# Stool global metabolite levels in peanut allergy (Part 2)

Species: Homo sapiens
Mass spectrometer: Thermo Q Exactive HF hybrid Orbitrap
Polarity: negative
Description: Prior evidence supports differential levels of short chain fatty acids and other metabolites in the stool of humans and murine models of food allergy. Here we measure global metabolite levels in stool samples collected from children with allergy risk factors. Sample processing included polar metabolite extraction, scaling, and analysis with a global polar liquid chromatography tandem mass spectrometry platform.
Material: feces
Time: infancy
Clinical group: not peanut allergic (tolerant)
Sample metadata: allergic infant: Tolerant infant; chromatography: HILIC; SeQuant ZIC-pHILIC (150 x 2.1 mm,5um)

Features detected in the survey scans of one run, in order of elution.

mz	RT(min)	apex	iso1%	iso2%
212.0671	10.08	6.9e4	-	-
233.0597	10.08	5.2e4	-	-
92.0207	10.08	5.1e4	-	-
129.0550	10.08	4.8e4	-	-
125.8984	10.08	3.8e4	-	-
122.9668	10.08	3.5e4	-	-
207.0293	10.08	3.5e4	-	-
161.0450	10.10	5.9e4	-	-
74.9926	10.10	5.8e4	-	-
111.0080	10.10	4.0e4	-	-
154.9981	10.12	7.4e4	-	-
140.9186	10.12	6.7e4	-	-
109.0286	10.12	5.6e4	-	-
304.1037	10.12	3.6e4	-	-
101.0598	10.15	1.2e5	-	-
256.0593	10.15	1.1e5	-	-
142.9166	10.15	5.7e4	-	-
258.0562	10.15	4.0e4	-	-
190.0505	10.17	1.1e5	-	-
78.9178	10.17	1.0e5	-	-
140.9187	10.17	5.8e4	-	-
273.1092	10.17	4.4e4	-	-
195.0294	10.17	4.3e4	-	-
277.0563	10.17	3.9e4	-	-
232.0935	10.19	1.1e5	-	-
80.9157	10.19	1.1e5	-	-
189.0400	10.19	1.1e5	-	-
127.0757	10.19	7.3e4	-	-
102.0363	10.19	4.9e4	-	-
103.9980	10.19	4.8e4	-	-
235.0190	10.19	4.0e4	-	-
91.0372	10.19	3.8e4	-	-
289.0717	10.21	2.2e5	12	-
307.0670	10.21	1.3e5	-	-
96.9857	10.21	1.3e5	-	-
96.9510	10.21	9.3e4	-	-
215.0324	10.21	9.3e4	21	30
273.0382	10.21	8.4e4	-	-
123.0444	10.21	6.5e4	-	-
98.9479	10.21	5.2e4	-	-
